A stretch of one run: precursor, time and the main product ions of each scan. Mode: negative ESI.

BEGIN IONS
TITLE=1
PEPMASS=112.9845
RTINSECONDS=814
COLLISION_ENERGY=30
68.9945 100
87.0758 64
65.8895 63
51.9202 61
END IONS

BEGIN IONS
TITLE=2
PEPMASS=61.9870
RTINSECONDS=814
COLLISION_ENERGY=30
61.9870 100
END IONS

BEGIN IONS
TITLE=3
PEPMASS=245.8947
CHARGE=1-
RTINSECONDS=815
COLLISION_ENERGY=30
61.9870 100
199.9014 41
245.8947 40
END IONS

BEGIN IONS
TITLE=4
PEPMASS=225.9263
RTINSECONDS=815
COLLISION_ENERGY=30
61.9870 100
225.9265 65
END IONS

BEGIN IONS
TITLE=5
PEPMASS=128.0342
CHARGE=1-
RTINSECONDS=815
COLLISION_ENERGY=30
128.0342 100
82.0286 3
75.0729 2
85.9326 2
END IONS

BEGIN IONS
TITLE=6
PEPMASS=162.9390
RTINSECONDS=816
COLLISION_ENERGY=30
61.9871 100
116.9197 3
END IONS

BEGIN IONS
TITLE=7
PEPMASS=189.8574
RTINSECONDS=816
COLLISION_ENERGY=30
143.8642 100
161.8749 47
61.9870 16
189.8576 14
END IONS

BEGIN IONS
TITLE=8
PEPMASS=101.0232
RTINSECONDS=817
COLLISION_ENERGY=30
73.0281 100
59.0126 34
101.0236 23
53.0170 21
END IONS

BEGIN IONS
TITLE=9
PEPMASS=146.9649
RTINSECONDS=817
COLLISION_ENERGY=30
61.9870 100
END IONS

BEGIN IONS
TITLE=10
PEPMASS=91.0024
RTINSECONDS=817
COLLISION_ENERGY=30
58.3323 100
87.7219 89
70.8728 88
51.2662 79
END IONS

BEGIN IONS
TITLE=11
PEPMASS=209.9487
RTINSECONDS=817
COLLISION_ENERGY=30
61.9870 100
209.9488 70
END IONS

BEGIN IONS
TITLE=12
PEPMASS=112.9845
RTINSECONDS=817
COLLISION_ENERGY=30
94.9756 100
56.3351 97
87.8535 97
63.4297 93
85.1646 89
52.8958 88
END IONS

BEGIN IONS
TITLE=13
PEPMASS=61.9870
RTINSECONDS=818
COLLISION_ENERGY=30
61.9870 100
END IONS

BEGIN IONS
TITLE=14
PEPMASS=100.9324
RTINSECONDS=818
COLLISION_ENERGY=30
100.9325 100
73.0284 61
59.0125 50
59.9265 11
51.9285 10
END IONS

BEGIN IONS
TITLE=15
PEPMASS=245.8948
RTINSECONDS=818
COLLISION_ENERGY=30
61.9870 100
245.8949 41
199.9014 39
END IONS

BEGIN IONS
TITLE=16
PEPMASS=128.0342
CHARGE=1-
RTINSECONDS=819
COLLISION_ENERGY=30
128.0343 100
64.0719 2
83.4446 2
102.0250 2
52.8334 1
END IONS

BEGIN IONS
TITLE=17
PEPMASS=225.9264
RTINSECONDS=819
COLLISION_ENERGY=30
61.9870 100
225.9263 64
216.2749 3
END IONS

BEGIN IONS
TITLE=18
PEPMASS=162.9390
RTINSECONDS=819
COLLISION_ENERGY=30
61.9870 100
116.9195 3
END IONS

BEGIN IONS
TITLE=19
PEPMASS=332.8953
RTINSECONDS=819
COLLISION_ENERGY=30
146.9650 100
61.9870 67
67.5926 5
295.8272 5
122.3306 5
77.3943 5
END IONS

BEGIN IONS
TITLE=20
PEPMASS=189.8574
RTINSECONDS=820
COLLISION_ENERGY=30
143.8642 100
161.8749 48
61.9871 18
189.8577 16
END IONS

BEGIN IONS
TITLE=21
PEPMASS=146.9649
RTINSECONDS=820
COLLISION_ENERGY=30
61.9870 100
END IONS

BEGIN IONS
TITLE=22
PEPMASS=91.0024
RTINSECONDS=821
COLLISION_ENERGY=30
53.0955 100
69.2526 94
55.1599 89
63.1523 80
53.2631 78
END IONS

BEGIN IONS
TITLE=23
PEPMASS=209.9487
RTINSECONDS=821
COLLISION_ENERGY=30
61.9871 100
209.9488 74
END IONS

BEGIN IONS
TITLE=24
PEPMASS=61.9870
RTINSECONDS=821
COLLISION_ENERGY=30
61.9870 100
END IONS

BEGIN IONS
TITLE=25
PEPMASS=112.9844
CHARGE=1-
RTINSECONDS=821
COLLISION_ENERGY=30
68.9944 100
60.2962 61
END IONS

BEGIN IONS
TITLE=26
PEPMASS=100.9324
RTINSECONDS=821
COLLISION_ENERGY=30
100.9323 100
73.0283 47
59.0127 16
89.8854 10
END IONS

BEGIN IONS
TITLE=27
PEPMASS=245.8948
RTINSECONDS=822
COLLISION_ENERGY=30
61.9870 100
245.8948 41
199.9013 32
END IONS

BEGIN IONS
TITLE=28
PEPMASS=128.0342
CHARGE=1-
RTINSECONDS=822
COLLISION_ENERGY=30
128.0342 100
50.6599 2
62.6322 2
99.0540 2
55.8994 2
98.5689 1
125.5423 1
END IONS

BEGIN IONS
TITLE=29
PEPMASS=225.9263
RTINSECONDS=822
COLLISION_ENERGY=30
61.9870 100
225.9265 60
END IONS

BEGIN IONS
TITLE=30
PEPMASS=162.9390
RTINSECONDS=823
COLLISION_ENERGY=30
61.9870 100
116.9196 3
END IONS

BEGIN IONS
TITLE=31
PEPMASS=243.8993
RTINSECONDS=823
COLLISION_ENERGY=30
61.9870 100
197.9060 43
243.8993 39
151.9127 2
END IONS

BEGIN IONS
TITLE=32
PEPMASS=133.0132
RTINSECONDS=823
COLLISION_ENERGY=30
115.0025 100
71.0127 55
133.0134 16
51.9717 9
END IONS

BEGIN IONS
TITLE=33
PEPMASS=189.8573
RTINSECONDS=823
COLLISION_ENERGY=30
143.8642 100
161.8749 50
61.9870 20
189.8575 13
END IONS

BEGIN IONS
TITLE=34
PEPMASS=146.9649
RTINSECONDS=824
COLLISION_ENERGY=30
61.9870 100
END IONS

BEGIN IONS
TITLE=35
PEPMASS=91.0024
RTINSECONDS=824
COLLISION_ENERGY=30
63.0634 100
60.6082 98
85.0905 92
63.9686 90
58.4769 84
51.5496 82
END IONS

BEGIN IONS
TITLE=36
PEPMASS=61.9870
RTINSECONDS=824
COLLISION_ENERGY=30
61.9870 100
END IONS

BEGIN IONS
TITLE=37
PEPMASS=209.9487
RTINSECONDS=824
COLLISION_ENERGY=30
61.9870 100
209.9486 70
END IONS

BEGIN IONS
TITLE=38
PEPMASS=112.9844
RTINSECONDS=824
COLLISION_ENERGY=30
68.9945 100
100.8380 52
102.8353 48
END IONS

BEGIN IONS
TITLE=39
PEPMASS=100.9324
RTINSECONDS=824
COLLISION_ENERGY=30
100.9325 100
73.0281 41
59.0125 23
END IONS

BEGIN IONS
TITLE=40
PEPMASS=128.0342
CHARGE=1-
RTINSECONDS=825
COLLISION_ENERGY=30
128.0341 100
84.7758 2
100.3840 2
65.8412 2
78.0600 2
END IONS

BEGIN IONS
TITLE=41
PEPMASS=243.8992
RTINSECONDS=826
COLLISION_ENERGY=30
61.9870 100
197.9058 42
243.8994 39
END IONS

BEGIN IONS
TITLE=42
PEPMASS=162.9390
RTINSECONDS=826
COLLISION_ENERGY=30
61.9870 100
116.9199 3
END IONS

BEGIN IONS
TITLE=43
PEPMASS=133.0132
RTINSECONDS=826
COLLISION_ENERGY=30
115.0027 100
71.0126 64
133.0131 16
127.8516 10
124.8939 8
END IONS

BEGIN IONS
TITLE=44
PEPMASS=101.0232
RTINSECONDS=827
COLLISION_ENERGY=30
73.0282 100
59.0126 39
69.9240 26
101.0234 22
END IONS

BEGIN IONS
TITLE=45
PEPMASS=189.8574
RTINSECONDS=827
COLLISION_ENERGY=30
143.8642 100
161.8750 45
61.9871 19
189.8582 14
END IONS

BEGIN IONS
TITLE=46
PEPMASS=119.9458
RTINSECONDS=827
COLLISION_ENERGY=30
61.9871 100
106.6133 5
86.1064 5
76.6920 5
END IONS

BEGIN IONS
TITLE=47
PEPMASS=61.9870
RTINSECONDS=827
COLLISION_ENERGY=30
61.9870 100
END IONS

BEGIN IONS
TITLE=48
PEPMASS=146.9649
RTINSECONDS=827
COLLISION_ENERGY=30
61.9870 100
END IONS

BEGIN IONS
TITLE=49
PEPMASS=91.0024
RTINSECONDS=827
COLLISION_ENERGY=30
55.9048 100
68.9314 93
END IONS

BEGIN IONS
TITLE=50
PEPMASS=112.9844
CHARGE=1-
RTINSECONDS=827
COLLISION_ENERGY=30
68.9942 100
97.9169 87
65.0815 81
82.0765 77
52.9621 76
71.0247 74
78.8759 73
81.0641 72
110.1364 72
88.0537 72
109.1190 70
101.0168 69
103.0967 69
108.1306 67
110.9908 67
END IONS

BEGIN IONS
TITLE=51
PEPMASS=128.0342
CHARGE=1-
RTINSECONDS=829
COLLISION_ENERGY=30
128.0342 100
END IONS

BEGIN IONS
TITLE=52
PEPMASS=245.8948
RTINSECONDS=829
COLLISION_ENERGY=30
61.9870 100
199.9014 42
245.8948 36
END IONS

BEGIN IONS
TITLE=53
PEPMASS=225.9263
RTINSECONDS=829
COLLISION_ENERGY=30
61.9870 100
225.9264 61
END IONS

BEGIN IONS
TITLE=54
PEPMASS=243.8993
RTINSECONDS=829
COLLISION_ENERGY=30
61.9870 100
197.9060 41
243.8994 41
151.9129 2
END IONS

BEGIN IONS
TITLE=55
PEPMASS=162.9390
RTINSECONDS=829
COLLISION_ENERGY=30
61.9870 100
116.9198 2
END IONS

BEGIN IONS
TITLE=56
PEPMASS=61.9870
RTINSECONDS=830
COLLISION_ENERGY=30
61.9870 100
END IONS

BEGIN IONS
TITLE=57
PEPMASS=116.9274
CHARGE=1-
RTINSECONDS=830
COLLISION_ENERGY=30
116.9274 100
99.9248 19
73.0281 4
END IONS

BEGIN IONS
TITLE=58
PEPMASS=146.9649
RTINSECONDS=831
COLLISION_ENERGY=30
61.9870 100
END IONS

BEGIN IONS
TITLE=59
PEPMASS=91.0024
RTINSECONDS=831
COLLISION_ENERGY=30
86.2786 100
67.7778 88
51.3888 81
58.8381 76
END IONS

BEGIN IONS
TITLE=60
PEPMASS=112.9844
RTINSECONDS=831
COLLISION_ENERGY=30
68.9943 100
62.7395 43
62.2751 39
54.7007 38
90.4649 36
END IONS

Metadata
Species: Arabidopsis thaliana
Acquired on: Thermo Q Exactive HF hybrid Orbitrap
This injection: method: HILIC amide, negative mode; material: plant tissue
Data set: Arabidopsis Nit1 knockout metabolomics
Repository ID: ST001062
